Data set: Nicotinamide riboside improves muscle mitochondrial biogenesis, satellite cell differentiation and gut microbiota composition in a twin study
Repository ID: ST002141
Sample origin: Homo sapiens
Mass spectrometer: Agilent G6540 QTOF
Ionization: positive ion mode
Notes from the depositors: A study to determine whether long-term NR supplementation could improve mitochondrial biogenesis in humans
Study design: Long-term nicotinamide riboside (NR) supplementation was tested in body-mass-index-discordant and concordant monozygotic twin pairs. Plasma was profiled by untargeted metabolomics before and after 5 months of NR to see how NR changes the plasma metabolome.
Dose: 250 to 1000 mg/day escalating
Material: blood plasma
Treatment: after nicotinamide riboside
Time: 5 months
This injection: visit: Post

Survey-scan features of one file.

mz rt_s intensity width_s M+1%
336.321 354 5.3e2 2 -
171.077 354 5.1e2 3 -
585.473 354 4.2e2 5 -
146.081 354 4.0e2 12 -
83.060 354 2.2e3 2 -
188.103 354 6.0e2 6 -
322.283 354 4.7e2 19 -
615.488 355 5.4e2 9 -
101.035 355 4.9e2 2 -
165.112 355 4.7e2 19 -
152.117 355 4.0e2 7 -
247.094 356 1.3e3 2 -
150.113 356 8.8e2 17 -
145.075 356 4.9e2 7 -
541.450 356 4.2e2 16 -
279.159 356 4.1e2 4 -
513.419 356 4.0e2 25 -
413.265 356 6.7e2 4 -
147.113 356 6.5e2 4 -
148.097 356 6.5e2 5 -
229.199 357 6.4e2 2 -
203.064 357 6.2e2 18 -
111.055 357 5.7e2 6 -
139.050 357 4.2e2 10 -
142.948 357 3.8e2 7 -
105.042 357 3.7e2 5 -
225.135 357 5.2e2 4 -
156.113 357 3.7e2 27 -
157.132 358 6.5e2 4 -
453.400 358 5.7e2 7 -
195.186 358 5.4e2 9 -
213.194 358 4.9e2 9 -
129.102 359 8.3e2 13 -
210.160 359 4.9e2 27 -
708.503 359 4.8e2 13 -
158.153 359 4.6e2 11 -
164.029 359 1.1e3 4 -
308.295 359 8.6e2 10 -
176.102 359 5.4e2 10 -
299.055 359 3.9e2 2 -
56.049 360 2.2e3 3 -
198.160 360 1.2e3 9 -
394.165 360 1.1e3 6 -
189.087 360 7.3e2 9 -
155.080 360 5.7e2 8 -
782.516 360 5.0e2 2 -
439.384 360 9.9e2 7 -
707.490 360 5.2e2 20 -
409.372 360 4.0e2 9 -
181.171 361 3.7e2 7 -
310.311 362 1.9e3 23 -
284.295 362 1.4e3 49 20
158.964 362 6.5e2 18 -
377.329 362 5.7e2 7 -
162.076 362 5.3e2 7 -
425.366 362 5.0e2 35 -
702.534 362 4.6e2 15 -
393.290 362 3.8e2 6 -
196.124 362 3.7e2 8 -
222.113 362 1.2e3 20 -
227.175 363 8.7e2 24 -
658.509 363 7.1e2 18 -
171.077 363 5.0e2 9 -
333.301 363 4.8e2 13 -
184.071 364 1.3e3 6 -
363.309 364 5.1e2 13 -
266.224 364 3.9e2 6 -
212.144 364 6.7e2 4 -
262.130 364 4.7e2 3 -
123.055 364 4.0e2 9 -
229.199 364 3.8e2 12 -
90.976 364 3.8e2 6 -
384.348 365 8.3e2 20 -
439.380 365 6.9e2 6 -
124.039 365 4.1e2 23 -
237.232 366 7.4e2 6 -
122.055 366 5.5e2 5 -
316.322 366 5.2e2 39 -
203.111 367 6.8e2 4 -
142.097 367 6.3e2 31 -
167.013 367 5.2e2 16 -
784.523 367 3.8e2 6 -
382.379 367 1.2e3 24 -
188.092 367 9.9e2 4 -
250.181 367 4.7e2 5 -
367.151 368 1.9e3 2 -
364.341 368 8.2e2 58 35
336.314 368 5.8e2 5 -
185.128 368 4.3e2 5 -
149.023 368 6.4e2 16 -
226.180 368 5.5e2 11 -
322.288 368 5.1e2 16 -
164.091 368 4.1e2 3 -
199.133 369 7.4e2 6 -
679.512 369 4.0e2 18 -
435.322 370 8.8e2 18 -
89.059 370 4.1e2 15 -
152.038 370 1.9e3 2 -
923.020 370 6.8e2 6 -
377.325 370 6.7e2 6 -
88.039 370 6.5e2 3 -
354.339 370 3.8e2 7 -
352.324 370 3.6e2 4 -
663.454 371 1.3e3 27 -
436.340 371 9.9e2 11 -
244.192 371 8.7e2 32 -
239.149 371 7.7e2 20 -
428.382 371 5.1e2 10 -
182.984 371 4.6e2 13 -
708.507 371 4.5e2 23 -
195.185 371 4.2e2 13 -
565.559 371 4.0e2 5 -
162.112 371 6.5e2 10 -
153.137 371 4.8e2 8 -
383.397 372 1.0e3 24 -
413.266 372 5.9e2 15 -
251.184 372 4.6e2 14 -
557.445 372 4.0e2 8 -
395.357 373 6.8e2 20 -
336.321 373 6.4e2 4 -
181.135 373 4.3e2 15 -
381.341 373 4.2e2 10 -
134.966 373 3.9e2 16 -
600.468 373 6.6e2 24 -
394.168 373 6.4e2 9 -
428.337 373 5.8e2 23 -
285.298 373 5.2e2 9 -
114.056 373 4.8e2 13 -
333.300 373 4.4e2 7 -
166.124 373 4.0e2 5 -
708.511 374 4.9e2 4 -
289.294 374 3.8e2 8 -
162.077 375 8.6e2 5 -
227.174 375 6.2e2 14 -
165.111 375 5.1e2 6 -
125.986 375 4.8e2 5 -
223.989 375 7.7e2 12 -
325.201 375 5.1e2 4 -
702.534 375 4.0e2 4 -
239.152 376 6.7e2 16 -
276.196 376 6.4e2 26 -
182.961 376 4.1e2 10 -
112.039 376 4.1e2 21 -
422.347 376 3.9e2 9 -
540.446 376 8.5e2 57 -
439.384 376 8.3e2 8 -
316.318 376 5.7e2 10 -
203.063 376 4.8e2 32 -
497.423 376 4.4e2 18 -
174.124 376 4.3e2 6 -
155.081 376 4.2e2 15 -
131.163 376 4.2e2 4 -
155.116 377 4.7e2 9 -
377.329 377 4.2e2 8 -
409.370 377 4.1e2 25 -
377.324 378 5.4e2 4 -
243.290 378 4.2e2 5 -
159.148 378 1.3e3 4 -
337.108 378 1.2e3 4 -
809.523 378 9.6e2 4 66
537.097 378 4.8e2 3 -
90.935 378 4.7e2 16 -
478.038 379 2.1e3 4 27
492.126 379 2.0e3 2 34
152.032 379 1.9e3 2 -
477.162 379 1.9e3 3 24
151.048 379 1.7e3 2 -
347.065 379 1.7e3 3 -
514.107 379 1.6e3 3 -
346.058 379 1.3e3 3 -
264.121 379 7.1e2 2 -
196.143 379 6.8e2 15 -
527.142 379 5.5e2 3 -
643.273 379 4.8e2 4 -
242.223 379 4.7e2 5 -
682.158 379 4.6e2 2 -
184.145 379 1.8e3 10 -
488.131 379 1.2e3 2 -
369.047 379 1.1e3 4 -
499.144 379 9.1e2 3 -
540.233 379 7.5e2 4 -
129.066 379 6.9e2 4 -
416.147 379 6.2e2 4 -
495.133 379 5.6e2 3 -
578.101 379 5.3e2 2 -
646.088 379 5.2e2 2 -
631.175 379 4.2e2 2 -
331.093 380 1.1e3 4 -
359.092 380 1.0e3 5 -
212.144 380 7.6e2 6 -
353.073 380 5.4e2 4 -
161.092 380 4.4e2 5 -
309.987 381 6.5e2 5 -
225.133 381 6.0e2 6 -
377.974 381 4.8e2 5 -
336.315 382 7.0e2 16 -
243.287 382 6.5e2 23 -
244.193 382 5.7e2 3 -
493.085 382 5.4e2 8 -
644.493 382 4.1e2 29 -
213.196 382 3.9e2 10 -
190.119 382 1.4e3 3 -
188.176 383 2.0e3 6 -
104.070 383 1.7e3 6 -
213.143 384 4.7e2 5 -
615.486 384 3.9e2 37 -
139.052 384 3.8e2 4 -
389.973 384 8.9e2 3 -
308.295 384 8.4e2 21 -
162.114 384 4.6e2 7 -
193.143 385 9.4e2 7 -
116.034 385 8.1e2 3 -
1082.999 385 7.0e2 10 -
708.508 385 5.1e2 11 -
1080.980 385 4.2e2 3 -
87.056 386 1.7e3 2 -
1405.016 386 1.1e3 7 -
227.172 386 5.8e2 4 -
145.076 386 5.5e2 24 -
823.068 386 5.4e2 3 -
1060.509 386 4.4e2 7 -
331.053 386 4.1e2 5 -
1060.010 386 2.3e3 8 94
1421.975 386 6.7e2 5 62
225.128 386 5.6e2 15 -
162.075 386 5.2e2 9 -
363.309 386 4.8e2 13 -
1063.014 386 4.3e2 6 -
675.672 386 4.2e2 11 -
345.022 387 2.1e3 10 -
1036.029 387 1.8e3 6 -
1383.034 387 1.8e3 5 125
1436.953 387 1.7e3 5 133
132.067 387 1.6e3 4 -
150.075 387 1.2e3 3 -
1059.013 387 1.2e3 7 -
344.015 387 1.2e3 7 -
1435.958 387 8.4e2 6 -
114.056 387 8.4e2 6 -
382.994 387 7.4e2 8 -
247.092 387 5.9e2 6 -
226.180 387 5.8e2 16 -
1075.980 387 5.3e2 5 -
303.027 387 5.3e2 10 -
312.325 387 5.0e2 82 -
703.524 387 4.6e2 4 -
902.976 387 4.3e2 6 87
90.935 387 4.2e2 4 -
453.396 387 4.2e2 19 -
1420.982 387 4.1e2 6 -
690.025 387 1.3e3 7 -
1406.021 387 1.2e3 7 95
1382.032 387 7.9e2 7 -
1035.025 387 7.3e2 7 -
1434.956 387 5.7e2 6 -
1381.033 387 5.2e2 6 -
875.519 387 5.1e2 5 125
746.945 387 4.3e2 6 -
888.004 387 3.8e2 5 -
785.961 387 3.7e2 4 -
787.951 388 7.1e2 13 52
786.958 388 6.4e2 6 -
226.160 388 5.6e2 4 -
703.512 388 5.0e2 4 -
1433.974 388 5.0e2 5 -
488.952 388 4.0e2 3 -
1088.955 388 3.9e2 4 84
1233.015 388 3.7e2 6 114
1092.955 389 1.2e3 6 35
1091.950 389 9.4e2 7 -
1062.018 389 9.3e2 8 -
1090.963 389 6.3e2 5 -
276.196 389 6.0e2 11 -
333.298 389 5.3e2 10 -
251.186 389 5.1e2 11 -
266.223 389 4.4e2 31 -
137.070 389 3.6e2 4 -
311.124 389 9.8e2 2 -
1058.009 389 8.1e2 8 -
713.002 389 8.1e2 9 -
712.005 389 7.4e2 7 -
1404.018 389 6.2e2 6 -
628.495 389 5.3e2 20 -
384.402 389 4.8e2 9 -
157.061 389 4.8e2 9 -
367.004 389 4.3e2 6 -
232.014 390 8.6e2 4 -
273.040 390 5.8e2 3 -
707.492 390 5.4e2 16 -
155.081 390 5.0e2 12 -
358.093 390 4.2e2 8 -
428.383 390 4.0e2 13 -
876.523 390 4.0e2 4 -
302.019 390 6.7e2 10 -
195.185 390 5.1e2 31 -
1080.993 390 4.2e2 6 -
367.991 391 1.8e3 16 -
496.420 391 1.1e3 18 -
516.101 391 7.2e2 3 -
428.338 391 5.7e2 14 -
538.538 391 5.1e2 54 -
146.081 391 4.7e2 10 -
481.981 391 4.6e2 12 -
272.229 391 4.2e2 11 -
730.975 391 4.2e2 12 -
486.958 391 4.2e2 10 -
1113.934 391 3.9e2 8 -
468.089 392 5.7e2 23 -
229.199 392 5.1e2 15 -
116.071 392 9.6e2 4 -
1081.993 392 8.4e2 9 -
494.068 392 7.0e2 2 -
316.321 392 6.2e2 7 -
195.148 392 5.6e2 4 -
544.093 393 2.0e3 3 -
521.105 393 1.6e3 3 -
867.116 393 1.4e3 3 -
868.119 393 1.3e3 3 -
543.087 393 1.1e3 2 -
70.065 393 1.1e3 2 -
736.988 393 1.0e3 13 -
889.094 393 9.4e2 3 -
115.086 393 8.2e2 4 -
143.118 393 7.4e2 26 -
311.314 393 7.1e2 6 -
198.157 393 4.5e2 6 -
839.068 393 4.2e2 3 -
354.338 393 4.1e2 7 -
113.071 393 2.2e3 3 -
198.084 393 2.2e3 3 -
133.098 393 6.5e2 2 -
658.509 393 5.0e2 54 -
139.049 393 4.0e2 7 -
264.118 394 7.9e2 2 -
219.098 394 7.3e2 6 -
199.130 394 7.3e2 7 -
208.134 394 5.2e2 7 -
181.133 394 4.5e2 9 -
223.218 394 4.3e2 6 -
164.091 395 1.4e3 2 -
237.231 395 7.1e2 8 -
584.472 395 6.3e2 26 -
708.499 395 6.0e2 3 -
358.366 395 4.0e2 16 -
390.980 395 1.0e3 15 -
381.987 395 7.4e2 15 -
487.948 396 1.2e3 17 36
389.974 396 7.3e2 13 -
513.418 396 5.1e2 8 -
365.106 396 5.1e2 7 -
212.143 397 7.5e2 15 -
809.930 397 5.5e2 9 -
141.065 397 4.9e2 9 -
394.165 398 9.1e2 8 -
336.319 398 6.3e2 15 -
168.125 398 6.2e2 4 -
90.935 398 6.0e2 3 -
227.172 398 5.8e2 2 -
184.145 398 5.2e2 9 -
384.977 398 4.4e2 8 -
123.056 398 3.9e2 4 -
257.222 399 4.2e2 4 -
141.101 399 4.0e2 4 -
428.338 400 6.1e2 5 -
377.327 400 4.9e2 29 -
124.040 400 4.9e2 17 -
509.926 400 4.3e2 6 -
644.493 400 4.0e2 4 -
226.159 400 8.5e2 13 -
239.149 400 8.2e2 6 -
364.339 400 7.6e2 7 -
322.287 400 6.8e2 10 -
225.131 400 5.3e2 19 -
425.366 400 4.6e2 7 -
276.197 401 8.0e2 28 -
363.308 401 5.3e2 7 -
369.383 401 4.8e2 9 -
497.424 401 4.4e2 17 -
745.952 401 4.0e2 11 -
141.958 401 3.9e2 14 -
437.343 401 5.8e2 2 -
487.950 401 5.6e2 6 -
251.183 401 4.0e2 9 -
142.097 402 7.0e2 7 -
227.175 402 5.7e2 7 -
136.112 403 1.1e3 10 -
122.055 403 1.1e3 8 -
384.347 403 9.4e2 40 -
420.999 403 7.7e2 7 -
746.960 403 7.7e2 11 -
364.343 403 7.6e2 6 -
725.981 403 5.4e2 6 65
272.234 403 4.4e2 7 -
423.999 403 4.0e2 16 -
664.457 403 8.8e2 15 -
189.089 403 7.1e2 8 -
724.980 403 6.9e2 8 -
708.505 403 6.0e2 22 -
157.061 403 5.3e2 23 -
395.999 403 3.9e2 6 -
